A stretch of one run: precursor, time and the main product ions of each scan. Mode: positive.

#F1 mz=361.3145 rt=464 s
peak;MZ;RA
1;83.0138;4
2;105.0320;47
3;106.0358;9
4;111.1140;4
5;133.0843;5
6;151.0955;32
7;152.0987;8
8;163.0733;100
9;164.0784;19
10;299.2334;4

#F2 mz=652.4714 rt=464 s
peak;MZ;RA
1;309.2762;53
2;310.2761;13
3;337.1022;100
4;338.1064;29
5;339.1107;13
6;339.2888;10
7;365.1251;8
8;366.1312;8
9;441.3546;11
10;636.4797;13

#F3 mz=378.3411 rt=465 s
peak;MZ;RA
1;111.1155;4
2;133.0847;18
3;134.0860;6
4;141.1610;5
5;151.0947;100
6;152.0992;5
7;211.2415;5
8;299.2874;5
9;361.3288;66
10;362.3340;15

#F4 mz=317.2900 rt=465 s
peak;MZ;RA
1;89.0568;10
2;105.0322;13
3;107.0680;61
4;108.0715;6
5;113.0610;6
6;145.0827;17
7;149.0580;100
8;150.0614;6
9;177.0886;20
10;178.0901;11

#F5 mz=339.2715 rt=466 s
peak;MZ;RA
1;97.9645;4
2;111.1140;4
3;123.1191;5
4;125.0269;5
5;139.9954;4
6;185.0090;4
7;199.0045;5
8;301.1314;4
9;322.2767;4
10;337.1026;100

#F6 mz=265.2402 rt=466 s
peak;MZ;RA
1;107.0847;18
2;109.1006;21
3;123.1163;15
4;125.0936;20
5;135.1156;25
6;149.1312;26
7;165.1613;19
8;177.1617;16
9;191.1806;18
10;247.2388;100

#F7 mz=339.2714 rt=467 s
peak;MZ;RA
1;105.0312;5
2;163.0740;4
3;267.0859;3
4;295.2368;3
5;329.3679;3
6;337.1035;100

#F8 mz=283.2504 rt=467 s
peak;MZ;RA
1;121.1003;29
2;125.0948;34
3;135.1158;51
4;139.1092;54
5;149.1310;34
6;153.1247;45
7;163.1466;36
8;177.1634;29
9;247.2397;100
10;265.2519;42

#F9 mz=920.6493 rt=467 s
peak;MZ;RA
1;185.9488;65
2;238.9616;51
3;313.3030;68
4;321.9237;66
5;337.1055;57
6;342.9107;58
7;453.9439;58
8;546.9548;55
9;789.9798;89
10;903.6443;100

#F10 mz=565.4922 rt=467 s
peak;MZ;RA
1;143.1076;15
2;213.1771;13
3;248.2484;12
4;265.2491;100
5;283.2602;87
6;284.2580;27
7;309.2725;13
8;365.1527;14
9;529.3600;12
10;547.5029;15

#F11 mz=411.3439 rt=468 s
peak;MZ;RA
1;105.0299;27
2;111.1098;28
3;113.0906;32
4;127.1096;27
5;135.0782;28
6;157.0981;27
7;161.1281;41
8;171.1155;29
9;391.2235;29
10;396.4135;100

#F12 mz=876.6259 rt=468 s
peak;MZ;RA
1;133.0813;50
2;178.1087;60
3;309.2796;66
4;313.2749;88
5;397.2276;52
6;404.2642;52
7;578.2979;56
8;859.6339;70
9;860.6380;100
10;874.5182;54

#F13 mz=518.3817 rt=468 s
peak;MZ;RA
1;189.1091;15
2;227.1259;68
3;245.1360;100
4;246.1405;16
5;313.2703;75
6;314.2757;24
7;481.3448;13
8;483.3644;48
9;484.3718;38
10;516.3370;11

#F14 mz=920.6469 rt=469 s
peak;MZ;RA
1;321.9269;48
2;339.9440;47
3;365.1313;43
4;453.9480;51
5;472.9467;40
6;565.9589;45
7;657.9739;53
8;677.9866;74
9;789.9921;100
10;791.0039;45

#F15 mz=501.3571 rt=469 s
peak;MZ;RA
1;227.1246;76
2;245.1371;100
3;246.1412;15
4;313.2709;99
5;314.2773;29
6;481.3474;30
7;483.3654;54
8;484.3688;28
9;498.3669;14
10;499.3654;16

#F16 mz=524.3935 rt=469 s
peak;MZ;RA
1;133.0856;53
2;163.0772;42
3;205.1058;30
4;257.2488;30
5;365.1215;30
6;479.3880;92
7;480.3939;34
8;507.4242;87
9;521.3414;100
10;522.3423;47

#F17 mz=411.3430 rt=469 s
peak;MZ;RA
1;91.0540;27
2;97.1006;29
3;109.0981;57
4;130.0743;29
5;155.0564;31
6;177.0912;33
7;249.1408;27
8;351.1454;29
9;393.1686;30
10;396.4162;100

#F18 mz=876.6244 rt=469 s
peak;MZ;RA
1;133.0848;19
2;338.1062;28
3;353.1988;19
4;365.1387;22
5;437.3705;23
6;445.0503;18
7;483.3672;21
8;859.6260;100
9;860.6380;31
10;873.5279;25

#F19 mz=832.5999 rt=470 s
peak;MZ;RA
1;133.0860;31
2;173.1481;33
3;221.1340;26
4;284.1749;21
5;313.3066;25
6;337.1053;28
7;521.3409;43
8;522.3481;32
9;815.6108;100
10;816.6095;32

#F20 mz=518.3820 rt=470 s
peak;MZ;RA
1;177.0879;17
2;227.1260;69
3;243.1215;26
4;245.1369;81
5;313.2708;63
6;481.3492;26
7;482.3513;17
8;483.3660;100
9;484.3726;33
10;485.3712;14

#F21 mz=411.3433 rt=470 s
peak;MZ;RA
1;99.0418;51
2;123.1157;44
3;131.0858;55
4;144.0634;45
5;145.9548;51
6;156.0830;51
7;157.1005;67
8;174.9861;44
9;183.1183;47
10;396.4186;100

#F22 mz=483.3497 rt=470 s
peak;MZ;RA
1;123.1135;17
2;126.0976;28
3;141.1141;30
4;147.1027;17
5;189.1080;30
6;227.1261;38
7;228.1262;22
8;335.1697;18
9;465.3459;18
10;481.3543;100

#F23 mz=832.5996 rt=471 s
peak;MZ;RA
1;133.0839;32
2;221.1370;21
3;265.1650;32
4;365.1330;22
5;483.3685;31
6;523.3562;70
7;815.6068;100
8;815.7150;22
9;816.6094;28
10;817.6049;22

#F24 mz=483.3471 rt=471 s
peak;MZ;RA
1;107.0829;58
2;143.1044;55
3;171.0977;82
4;227.1256;100
5;239.1476;55
6;239.2355;68
7;283.1728;63
8;435.3658;75
9;480.3895;55
10;481.3580;62

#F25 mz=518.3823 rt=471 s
peak;MZ;RA
1;97.0996;10
2;107.0846;6
3;125.0947;7
4;227.1250;63
5;245.1357;36
6;313.2716;27
7;314.2749;11
8;483.3660;100
9;484.3669;32
10;485.3719;9

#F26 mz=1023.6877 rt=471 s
peak;MZ;RA
1;483.3578;7
2;484.3663;4
3;519.4061;4
4;521.3427;5
5;523.3583;100
6;524.3604;26
7;525.3696;10

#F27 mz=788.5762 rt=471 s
peak;MZ;RA
1;133.0806;23
2;177.1086;24
3;313.3150;21
4;357.3346;18
5;365.1325;17
6;366.1370;16
7;683.5295;16
8;771.5814;100
9;772.5855;53
10;773.5821;16

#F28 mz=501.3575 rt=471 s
peak;MZ;RA
1;227.1253;70
2;228.1300;15
3;245.1349;32
4;246.1361;19
5;262.1106;12
6;313.2715;48
7;483.3659;100
8;484.3684;42
9;485.3679;18
10;499.3678;16

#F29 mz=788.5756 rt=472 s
peak;MZ;RA
1;133.0859;29
2;177.1091;23
3;221.1358;16
4;265.1628;13
5;313.3085;21
6;357.3364;19
7;365.1341;35
8;771.5793;100
9;772.5812;38
10;773.5836;16

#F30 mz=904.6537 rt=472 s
peak;MZ;RA
1;173.1539;83
2;231.1915;100
3;289.2389;89
4;321.2319;54
5;365.1316;67
6;405.3163;65
7;465.3277;59
8;497.3702;57
9;498.3922;74
10;887.6685;52

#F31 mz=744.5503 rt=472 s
peak;MZ;RA
1;133.0838;22
2;265.1596;16
3;309.1830;18
4;313.3076;22
5;337.0986;32
6;358.3306;19
7;503.3121;17
8;639.5106;16
9;727.5558;100
10;728.5569;26

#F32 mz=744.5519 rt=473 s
peak;MZ;RA
1;133.0838;18
2;177.1098;20
3;185.1310;10
4;221.1371;15
5;313.3073;10
6;337.1007;14
7;357.3276;12
8;727.5540;100
9;728.5573;37
10;729.5599;18

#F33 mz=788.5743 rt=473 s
peak;MZ;RA
1;117.0869;38
2;146.0270;42
3;253.1548;52
4;337.1009;45
5;366.1423;45
6;449.3235;78
7;475.3365;43
8;653.4363;38
9;771.5811;100
10;772.5852;82

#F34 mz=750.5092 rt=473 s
peak;MZ;RA
1;115.1089;22
2;177.1416;16
3;269.2412;16
4;337.1027;23
5;392.2585;16
6;729.5525;32
7;730.5701;15
8;746.5895;100
9;747.4886;18
10;747.5985;45

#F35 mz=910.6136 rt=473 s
peak;MZ;RA
1;173.1502;68
2;184.0721;79
3;284.2657;61
4;315.1428;61
5;481.3677;61
6;495.3643;66
7;906.6945;100
8;907.5701;82
9;907.7128;79
10;908.7107;63

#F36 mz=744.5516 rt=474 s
peak;MZ;RA
1;133.0848;39
2;177.1101;15
3;205.1412;10
4;221.1385;11
5;231.1932;10
6;313.3110;11
7;337.1024;24
8;503.2987;13
9;727.5558;100
10;728.5561;59

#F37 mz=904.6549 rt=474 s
peak;MZ;RA
1;173.1521;100
2;174.1528;44
3;175.1337;44
4;231.1935;91
5;290.2381;58
6;348.2791;36
7;365.1339;40
8;449.3224;68
9;887.6744;39
10;902.6944;36

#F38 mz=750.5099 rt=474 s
peak;MZ;RA
1;159.1131;32
2;173.1534;41
3;337.1023;100
4;365.1320;49
5;471.3055;31
6;472.8260;32
7;490.8491;37
8;746.5910;79
9;747.5928;76
10;748.4860;31

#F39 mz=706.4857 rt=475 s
peak;MZ;RA
1;163.0747;5
2;365.1334;100
3;366.1381;23
4;685.5406;4
5;686.5339;4
6;686.5740;4
7;702.5579;9
8;703.4225;3
9;703.5665;14
10;704.5573;4

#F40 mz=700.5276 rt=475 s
peak;MZ;RA
1;133.0839;21
2;163.0713;8
3;177.1106;13
4;221.1371;15
5;313.3066;13
6;357.3334;12
7;459.2757;14
8;683.5273;100
9;684.5309;44
10;685.5377;9

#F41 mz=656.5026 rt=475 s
peak;MZ;RA
1;133.0840;27
2;177.1096;11
3;221.1373;6
4;265.1591;10
5;313.3063;6
6;415.2516;10
7;551.4481;5
8;639.5049;100
9;640.5073;32
10;641.5095;9

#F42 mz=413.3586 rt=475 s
peak;MZ;RA
1;95.0827;14
2;105.0656;14
3;119.0847;15
4;124.1194;10
5;131.0807;11
6;255.2120;14
7;297.2558;10
8;395.3645;28
9;396.3691;13
10;411.3591;100

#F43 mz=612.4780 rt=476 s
peak;MZ;RA
1;117.0896;5
2;133.0849;13
3;177.1113;8
4;221.1365;8
5;313.3083;18
6;327.1973;9
7;371.2265;19
8;595.4759;100
9;596.4775;37
10;597.4774;14

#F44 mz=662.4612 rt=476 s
peak;MZ;RA
1;151.0914;20
2;365.1345;44
3;416.2522;33
4;417.2478;23
5;418.2585;20
6;641.5073;48
7;658.5319;100
8;659.4555;25
9;659.5386;69
10;660.5347;24

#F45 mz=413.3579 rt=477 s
peak;MZ;RA
1;129.0672;11
2;133.0984;15
3;157.1006;13
4;163.1407;10
5;181.0982;10
6;276.0497;10
7;395.3656;14
8;396.4169;10
9;411.3112;16
10;411.3619;100

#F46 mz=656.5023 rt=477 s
peak;MZ;RA
1;133.0843;19
2;222.1396;5
3;265.1617;5
4;309.1938;7
5;313.3071;18
6;357.3364;10
7;415.2557;11
8;639.5014;100
9;640.5092;28
10;641.5075;7

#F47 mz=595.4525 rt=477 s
peak;MZ;RA
1;133.0842;100
2;177.1095;76
3;221.1360;15
4;239.1432;18
5;313.3066;33
6;314.3134;24
7;357.3388;38
8;371.2277;30
9;551.4503;16
10;593.3649;16

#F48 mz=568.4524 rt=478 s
peak;MZ;RA
1;133.0848;10
2;177.1118;11
3;221.1377;5
4;313.3075;9
5;327.1997;19
6;328.2017;5
7;357.3336;8
8;551.4506;100
9;552.4537;39
10;553.4585;8

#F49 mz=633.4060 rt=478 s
peak;MZ;RA
1;118.0748;45
2;181.1010;43
3;209.0772;63
4;239.1326;47
5;283.2444;41
6;303.2226;43
7;337.1015;100
8;366.1339;45
9;377.2029;49
10;631.4641;98

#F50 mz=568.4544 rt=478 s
peak;MZ;RA
1;133.0838;11
2;177.1108;10
3;221.1367;7
4;265.1639;4
5;313.3078;12
6;327.1992;16
7;357.3341;8
8;551.4501;100
9;552.4540;35
10;553.4548;7

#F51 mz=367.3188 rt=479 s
peak;MZ;RA
1;117.0689;3
2;133.0992;5
3;145.0990;10
4;147.1154;4
5;173.1266;3
6;215.1750;4
7;365.1347;100

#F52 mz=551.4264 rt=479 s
peak;MZ;RA
1;125.1310;23
2;133.0848;64
3;177.1099;100
4;221.1364;31
5;239.1446;24
6;269.2817;31
7;313.3043;47
8;327.1980;65
9;357.3333;40
10;507.4260;21

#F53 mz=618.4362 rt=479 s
peak;MZ;RA
1;136.1107;33
2;145.1178;35
3;256.2134;33
4;317.2674;51
5;337.1020;100
6;578.1879;33
7;597.4928;35
8;598.4865;42
9;615.4012;55
10;615.5116;52

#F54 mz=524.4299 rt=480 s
peak;MZ;RA
1;133.0844;9
2;177.1105;6
3;283.1725;15
4;313.3072;8
5;507.4236;100
6;508.4265;23
7;509.4291;4

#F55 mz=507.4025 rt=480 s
peak;MZ;RA
1;97.0993;13
2;117.0894;13
3;133.0849;93
4;177.1101;53
5;221.1346;27
6;225.2579;22
7;283.1711;100
8;284.1783;13
9;313.3087;75
10;357.3310;23

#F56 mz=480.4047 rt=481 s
peak;MZ;RA
1;133.0840;14
2;177.1099;7
3;239.1471;35
4;240.1490;3
5;313.3070;5
6;357.3334;3
7;463.3960;100
8;464.4002;31
9;465.4025;6

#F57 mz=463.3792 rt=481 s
peak;MZ;RA
1;133.0841;75
2;151.0932;21
3;177.1091;27
4;195.1195;11
5;239.1463;100
6;240.1469;12
7;313.3101;13
8;314.3080;12
9;419.3691;10
10;429.3701;10

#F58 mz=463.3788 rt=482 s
peak;MZ;RA
1;133.0838;66
2;141.1602;11
3;151.0938;17
4;177.1100;32
5;195.1207;22
6;239.1465;100
7;240.1492;18
8;313.3077;20
9;357.3293;14
10;419.3685;14

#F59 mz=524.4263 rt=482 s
peak;MZ;RA
1;133.0843;14
2;141.1574;4
3;153.1633;3
4;177.1094;10
5;283.1713;21
6;313.3058;10
7;357.3358;6
8;507.4223;100
9;508.4255;37
10;509.4291;10

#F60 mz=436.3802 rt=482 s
peak;MZ;RA
1;133.0840;9
2;177.1109;6
3;195.1214;30
4;313.3085;5
5;419.3704;100
6;420.3739;21

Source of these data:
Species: Homo sapiens
Instrument: maXis
Material: skin swab
Study: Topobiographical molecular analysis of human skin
